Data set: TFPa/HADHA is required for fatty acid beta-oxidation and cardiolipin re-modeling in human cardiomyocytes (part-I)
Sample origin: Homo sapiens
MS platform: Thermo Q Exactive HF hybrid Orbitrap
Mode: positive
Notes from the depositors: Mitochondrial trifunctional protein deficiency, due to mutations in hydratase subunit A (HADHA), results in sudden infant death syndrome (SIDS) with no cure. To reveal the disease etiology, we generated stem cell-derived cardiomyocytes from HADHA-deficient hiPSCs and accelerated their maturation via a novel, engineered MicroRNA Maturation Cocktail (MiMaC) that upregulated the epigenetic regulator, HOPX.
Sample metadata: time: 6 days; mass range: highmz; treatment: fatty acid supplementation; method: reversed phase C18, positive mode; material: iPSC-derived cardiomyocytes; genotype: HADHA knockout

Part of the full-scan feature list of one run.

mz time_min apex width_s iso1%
1795.784 4.21 1.8e5 4 -
1273.876 4.21 1.8e5 2 -
1623.883 4.21 1.6e5 2 132
1582.040 4.21 1.6e5 1 96
1520.043 4.21 1.5e5 2 111
1640.038 4.21 1.5e5 2 85
1552.055 4.21 1.5e5 2 68
1680.845 4.21 1.4e5 2 -
1649.438 4.21 1.4e5 1 56
1604.022 4.21 1.2e5 3 62
1539.803 4.21 1.1e5 2 -
1297.739 4.21 9.1e4 2 126
1348.986 4.21 9.1e4 4 -
1587.088 4.21 8.5e4 2 42
1579.076 4.21 7.4e4 2 -
1347.328 4.21 7.1e4 3 -
1413.870 4.21 7.0e4 1 134
1503.047 4.21 6.6e4 3 -
1599.976 4.21 6.3e4 2 -
1474.084 4.21 5.7e4 3 67
1584.006 4.22 1.9e5 2 104
1605.987 4.22 1.8e5 2 82
1347.078 4.22 1.2e5 3 -
1999.270 4.22 1.1e5 2 -
1496.065 4.22 1.0e5 2 83
1346.705 4.22 6.2e4 3 110
1987.778 4.22 5.8e4 2 98
1612.505 4.23 1.1e5 2 88
1275.944 4.23 1.1e5 4 85
1477.048 4.23 1.1e5 4 91
1672.972 4.23 7.9e4 3 -
1621.956 4.23 7.4e4 3 53
1988.281 4.23 6.4e4 1 61
1499.029 4.23 1.4e5 3 93
1600.997 4.23 1.0e5 2 116
1638.470 4.23 4.9e4 1 84
1599.509 4.23 4.9e4 1 -
1995.755 4.23 4.2e4 1 96
1214.752 4.24 7.4e4 2 126
1598.505 4.24 5.6e4 2 102
1642.490 4.24 5.3e4 2 68
1617.485 4.24 4.8e4 2 84
1627.001 4.24 4.5e4 2 -
1241.723 4.24 4.4e4 1 47
1669.962 4.24 1.3e5 3 98
1274.941 4.24 8.2e4 4 -
1244.232 4.24 7.7e4 2 68
1641.999 4.24 6.3e4 1 57
1636.001 4.24 5.9e4 3 -
1709.971 4.24 4.7e4 2 -
1671.464 4.24 4.6e4 1 219
1727.924 4.24 4.4e4 1 74
1731.947 4.24 4.2e4 2 87
1686.960 4.24 3.9e4 1 94
1245.757 4.25 8.4e4 3 -
1523.024 4.25 7.8e4 2 79
1644.520 4.25 5.2e4 2 101
1685.980 4.25 3.9e4 2 -
1681.971 4.25 3.7e4 1 -
1683.982 4.25 3.7e4 2 103
1257.751 4.25 6.1e4 2 110
1655.504 4.25 5.9e4 1 -
1685.506 4.25 4.5e4 3 -
1286.734 4.25 4.1e4 3 113
1698.006 4.25 2.7e5 2 95
1693.987 4.25 4.5e4 2 89
1698.509 4.26 5.6e4 1 103
1676.023 4.26 4.2e5 4 99
1243.752 4.26 2.7e5 4 65
1690.027 4.26 8.7e4 3 102
1300.753 4.26 8.3e4 3 151
1727.502 4.26 6.1e4 3 112
1670.020 4.26 5.2e4 3 106
1329.739 4.26 4.9e4 3 167
1733.995 4.26 4.7e4 4 100
1331.243 4.26 4.3e4 3 -
1632.061 4.27 3.2e5 3 99
1741.505 4.27 9.5e4 3 64
1551.054 4.27 8.7e4 3 -
1649.094 4.27 8.4e4 3 81
1841.965 4.27 7.3e4 4 -
1730.019 4.27 7.2e4 3 128
1758.993 4.27 7.0e4 4 -
1770.499 4.27 6.7e4 3 131
1712.004 4.27 6.3e4 4 110
1747.998 4.27 4.9e4 4 -
1607.010 4.27 4.8e4 3 -
1708.522 4.27 4.5e4 3 -
1767.975 4.27 4.3e4 2 65
1818.959 4.27 4.3e4 4 -
1835.940 4.27 4.2e4 3 -
1298.245 4.27 4.2e4 4 71
1767.499 4.27 4.1e4 6 90
1759.511 4.27 4.0e4 4 -
1837.939 4.27 4.0e4 3 -
1748.504 4.27 4.0e4 3 -
1776.974 4.27 3.9e4 3 -
1724.000 4.27 3.9e4 2 -
1737.513 4.27 3.9e4 3 134
1349.227 4.27 3.8e4 4 -
1814.939 4.27 3.8e4 1 96
1735.490 4.27 3.8e4 3 109
1629.028 4.27 3.8e4 3 -
1797.963 4.27 3.7e4 2 136
1788.981 4.27 3.7e4 1 -
1735.100 4.27 1.5e5 2 88
1333.263 4.27 9.8e4 3 42
1773.007 4.27 7.8e4 3 150
1719.524 4.27 7.5e4 3 102
1714.995 4.27 5.2e4 4 -
1415.886 4.27 5.1e4 3 115
1792.960 4.27 4.0e4 3 160
1784.006 4.27 4.1e5 3 107
1343.752 4.27 1.2e5 3 121
1762.528 4.27 1.2e5 3 67
1777.987 4.27 1.0e5 3 115
1668.045 4.27 7.7e4 3 84
1586.031 4.27 7.3e4 3 67
1752.036 4.27 7.0e4 2 -
1341.245 4.27 6.9e4 3 82
1784.511 4.27 6.9e4 3 86
1782.009 4.27 6.8e4 5 -
1372.729 4.27 5.7e4 3 104
1563.048 4.27 5.6e4 3 88
1752.540 4.27 4.8e4 2 -
1710.526 4.27 4.4e4 2 -
1717.514 4.27 4.2e4 3 83
1370.219 4.27 3.9e4 2 85
1311.775 4.28 4.9e4 4 65
1374.237 4.28 4.5e4 3 -
1309.745 4.28 3.9e4 3 111
1789.479 4.28 3.8e4 2 69
1782.496 4.28 3.6e4 3 -
1527.064 4.29 1.8e5 3 -
1508.069 4.29 1.7e5 2 94
1613.068 4.29 1.5e5 3 100
1458.053 4.29 1.0e5 3 90
1779.999 4.29 7.5e4 6 88
1751.531 4.29 7.0e4 2 -
1842.969 4.29 6.5e4 3 -
1340.742 4.29 5.8e4 3 -
1758.000 4.29 5.8e4 2 -
1739.511 4.29 4.9e4 3 -
1749.007 4.29 4.6e4 3 -
1534.084 4.29 4.0e4 2 82
1678.524 4.29 3.7e4 3 84
1635.049 4.29 2.3e5 3 87
1658.048 4.29 1.4e5 4 -
1373.735 4.29 6.1e4 3 -
1332.761 4.29 5.9e4 3 104
1727.020 4.29 5.9e4 3 -
1305.466 4.29 5.9e4 3 -
1721.525 4.29 5.6e4 3 61
1749.509 4.29 4.7e4 4 94
1575.060 4.29 4.1e4 5 -
1836.940 4.29 4.1e4 3 -
1760.513 4.29 4.0e4 3 -
1772.500 4.29 3.8e4 4 -
1709.528 4.29 3.7e4 3 138
1280.264 4.29 5.3e4 3 114
1754.004 4.29 3.8e4 2 105
1354.995 4.30 4.4e4 3 142
1709.017 4.30 4.2e4 3 -
1652.003 4.30 3.9e4 6 -
1820.969 4.30 3.8e4 3 -
1310.750 4.30 3.8e4 4 79
1760.009 4.30 8.9e4 4 85
1303.961 4.30 8.8e4 4 134
1783.011 4.30 5.6e4 6 -
1802.983 4.30 4.5e4 2 -
1797.485 4.30 3.9e4 3 112
1732.532 4.30 3.9e4 4 -
1899.920 4.30 3.8e4 3 -
1743.520 4.30 3.7e4 7 -
1738.005 4.31 8.3e4 4 105
1716.043 4.31 1.2e5 3 103
1694.059 4.31 8.9e4 5 -
1724.024 4.31 7.1e4 3 94
1630.040 4.31 4.8e4 4 -
1821.972 4.31 4.3e4 4 -
1733.032 4.31 4.1e4 3 -
1819.968 4.31 3.9e4 4 -
1346.272 4.31 3.7e4 3 -
1788.035 4.31 2.4e5 2 97
1702.038 4.31 1.1e5 3 90
1662.064 4.31 6.5e4 6 -
1345.767 4.31 4.9e4 4 -
1804.000 4.31 4.4e4 1 105
1799.526 4.31 4.2e4 3 -
1867.979 4.31 4.1e4 2 102
1766.057 4.31 4.3e5 3 90
1810.028 4.31 1.8e5 3 104
1683.064 4.31 7.6e4 3 -
1612.048 4.31 5.3e4 4 -
1798.019 4.31 4.7e4 3 105
1788.532 4.32 4.4e4 2 -
1810.504 4.32 3.8e4 1 -
1790.045 4.32 1.4e5 3 52
1355.761 4.32 4.0e4 2 84
1641.082 4.32 3.8e4 6 -
